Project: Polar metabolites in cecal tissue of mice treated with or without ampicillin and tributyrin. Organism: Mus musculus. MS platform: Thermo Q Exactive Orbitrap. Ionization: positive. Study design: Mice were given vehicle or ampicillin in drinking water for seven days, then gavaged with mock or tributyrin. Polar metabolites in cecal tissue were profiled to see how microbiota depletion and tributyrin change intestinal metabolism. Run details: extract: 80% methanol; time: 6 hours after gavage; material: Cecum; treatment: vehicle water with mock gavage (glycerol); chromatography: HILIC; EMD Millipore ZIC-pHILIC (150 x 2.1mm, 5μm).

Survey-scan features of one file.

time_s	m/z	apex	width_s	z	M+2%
727	226.045	8.4e4	14	-	-
727	240.142	8.3e4	23	-	-
727	242.019	7.7e4	12	-	-
727	209.069	7.3e4	20	-	-
727	274.187	7.0e4	12	-	-
727	319.151	7.0e4	18	-	-
727	266.076	6.2e4	12	-	-
727	123.044	6.0e4	14	-	-
727	115.123	5.6e4	41	-	-
727	109.101	5.3e4	25	-	-
727	221.042	5.2e4	12	-	-
727	215.139	4.5e4	37	-	-
727	277.089	4.4e4	20	-	-
728	461.139	7.9e4	22	1	81
729	103.086	3.4e5	12	-	-
729	260.124	8.8e4	22	-	-
729	231.134	7.1e4	24	-	-
729	115.086	6.3e4	65	-	-
729	282.050	5.1e4	10	-	-
731	130.098	7.5e5	10	1	-
731	117.066	5.7e5	22	-	-
731	112.087	2.6e5	16	-	-
731	138.068	1.5e5	8	-	-
731	213.123	1.2e5	14	-	-
731	293.063	9.0e4	14	-	-
731	101.617	7.9e4	20	-	-
733	244.094	7.7e5	18	1	-
733	202.228	6.3e5	16	1	-
733	120.102	3.5e5	37	-	-
733	102.103	1.3e5	12	-	-
733	116.107	9.5e4	22	-	-
733	117.138	8.5e4	12	-	-
733	201.123	6.2e4	22	-	-
733	300.165	6.0e4	14	-	-
733	121.076	5.1e4	8	-	-
737	284.197	4.2e5	16	1	-
737	168.066	2.2e5	14	-	-
737	257.153	1.3e5	18	-	-
737	339.264	9.8e4	16	-	-
737	133.097	7.1e4	12	-	-
737	167.081	4.9e4	27	-	-
739	176.128	2.1e5	16	-	-
739	119.118	4.8e4	14	-	-
741	193.974	6.9e4	37	-	-
743	191.164	1.3e5	76	-	-
745	388.190	4.7e5	22	1	-
745	164.092	4.6e5	14	1	-
745	157.061	2.0e5	14	-	-
745	128.953	1.3e5	63	-	-
745	289.139	9.5e4	14	-	-
745	174.112	8.3e4	67	-	-
745	90.977	8.1e4	67	-	-
745	178.099	7.3e4	16	-	-
745	246.108	5.9e4	27	-	-
745	239.149	5.1e4	18	-	-
745	149.117	4.5e4	18	-	-
747	144.982	5.0e5	41	-	-
747	154.050	4.6e5	12	-	-
747	144.927	1.6e5	92	-	-
747	132.066	1.3e5	22	-	-
747	112.076	1.3e5	18	-	-
747	94.929	8.3e4	61	-	-
749	130.159	2.6e5	14	1	-
749	129.102	5.8e4	18	-	-
749	208.118	5.1e4	18	-	-
749	139.087	4.8e4	59	-	-
751	216.098	5.6e5	14	1	-
751	172.072	3.9e5	14	-	-
751	188.103	2.7e5	18	-	-
751	197.090	1.3e5	16	-	-
751	160.901	8.6e4	35	-	-
751	156.077	8.5e4	27	-	-
751	62.982	6.0e4	63	-	-
751	157.097	6.0e4	68	-	-
751	370.179	4.7e4	14	-	-
751	467.251	6.2e4	16	1	5
753	132.102	6.7e5	35	-	-
753	194.102	5.1e5	16	1	-
753	276.196	3.7e5	22	-	-
753	173.092	3.1e5	24	-	-
753	149.082	2.6e5	101	-	-
753	189.123	1.9e5	18	-	-
753	213.064	1.7e5	20	-	-
753	175.071	1.5e5	18	-	-
753	180.087	1.2e5	31	-	-
753	228.087	1.1e5	16	-	-
753	176.092	9.0e4	33	-	-
753	284.134	8.5e4	16	-	-
753	158.045	6.9e4	16	-	-
753	174.076	5.6e4	18	-	-
755	202.107	1.0e5	20	-	-
755	361.208	6.8e4	16	-	-
755	150.058	6.5e4	27	-	-
755	168.077	4.7e4	63	-	-
755	122.071	4.5e4	43	-	-
757	188.092	5.1e5	14	1	-
757	182.092	1.7e5	14	-	-
757	81.045	1.1e5	18	-	-
757	72.981	1.0e5	10	-	-
757	295.165	9.6e4	14	-	-
757	87.063	6.2e4	29	-	-
757	105.068	4.9e4	31	-	-
759	243.123	2.5e5	14	-	-
759	155.010	2.1e5	14	-	-
759	252.144	1.4e5	18	-	-
759	92.071	9.2e4	25	-	-
759	192.030	8.6e4	14	-	-
759	246.134	5.3e4	22	-	-
759	214.948	4.6e4	12	-	-
761	170.048	4.3e5	14	-	-
761	130.159	2.8e5	12	-	-
761	260.149	1.3e5	14	-	-
761	100.039	1.2e5	31	-	-
761	225.112	1.0e5	16	-	-
761	228.196	8.8e4	37	-	-
761	265.105	6.6e4	12	-	-
761	208.004	6.2e4	12	-	-
761	236.150	6.0e4	14	-	-
761	202.069	5.4e4	24	-	-
761	218.114	5.4e4	14	-	-
761	236.113	4.9e4	22	-	-
763	239.139	6.5e5	33	1	-
763	378.133	5.5e5	12	1	-
763	172.133	3.4e5	43	-	-
763	263.074	2.8e5	18	1	-
763	251.055	1.8e5	18	-	-
763	139.098	1.7e5	37	-	-
763	279.048	1.6e5	16	-	-
763	124.087	1.2e5	72	-	-
763	241.155	1.1e5	33	-	-
763	315.158	1.1e5	20	-	-
763	400.115	8.1e4	12	-	-
763	172.097	7.0e4	33	-	-
763	158.081	7.0e4	35	-	-
763	338.342	6.5e4	27	-	-
763	260.160	6.4e4	14	-	-
763	106.075	6.2e4	25	-	-
763	281.079	5.9e4	12	-	-
763	109.101	5.8e4	31	-	-
763	261.121	5.5e4	16	-	-
763	216.067	5.3e4	16	-	-
763	278.212	5.1e4	29	-	-
763	422.106	4.7e4	22	-	-
763	214.082	4.7e4	14	-	-
765	194.085	5.5e5	74	-	-
765	174.087	3.5e5	17	-	-
765	61.040	3.1e5	37	-	-
765	74.071	2.7e5	19	-	-
765	163.133	2.5e5	45	-	-
765	147.076	2.0e5	31	-	-
765	120.065	1.9e5	33	-	-
765	170.118	1.6e5	76	-	-
765	244.191	1.3e5	35	-	-
765	162.076	1.2e5	31	-	-
765	229.118	1.2e5	22	-	-
765	206.102	1.1e5	14	-	-
765	209.069	9.4e4	18	-	-
765	195.077	8.9e4	14	-	-
765	84.056	8.4e4	39	-	-
765	220.118	8.3e4	16	-	-
765	158.154	7.4e4	39	-	-
765	118.097	6.7e4	18	-	-
765	187.133	6.4e4	37	-	-
765	292.102	6.3e4	12	-	-
765	277.095	5.8e4	18	-	-
765	138.066	5.5e4	31	-	-
766	203.053	8.6e4	14	-	-
766	298.097	6.6e4	29	-	-
766	171.102	5.5e4	14	-	-
768	244.129	1.9e5	12	-	-
768	159.076	1.5e5	14	-	-
768	256.166	5.7e4	27	-	-
768	206.139	5.0e4	10	-	-
768	213.094	4.5e4	35	-	-
769	444.142	2.4e5	10	1	-
769	460.116	1.2e5	10	1	11
769	487.280	7.7e4	12	1	-
770	422.159	3.2e5	12	1	-
770	144.048	1.8e5	80	-	-
770	249.045	7.0e4	16	-	-
770	147.092	5.6e4	8	-	-
770	173.137	4.8e4	31	-	-
771	596.217	8.1e4	11	-	-
771	468.142	5.4e4	10	-	-
771	468.198	5.2e4	8	-	-
771	484.116	4.9e4	8	-	-
772	385.129	6.3e5	13	-	-
772	124.999	4.7e5	6	-	-
772	404.149	3.5e5	13	-	-
772	98.983	1.3e5	8	-	-
772	308.091	1.1e5	10	-	-
772	113.034	1.1e5	17	-	-
773	491.180	7.0e5	9	1	3
773	507.154	3.9e5	9	1	11
773	701.245	2.6e5	9	1	-
773	717.217	1.2e5	9	1	-
774	166.053	6.9e5	15	-	-
774	361.087	4.3e5	15	-	-
774	218.102	1.6e5	10	-	-
774	748.283	4.5e5	9	1	8
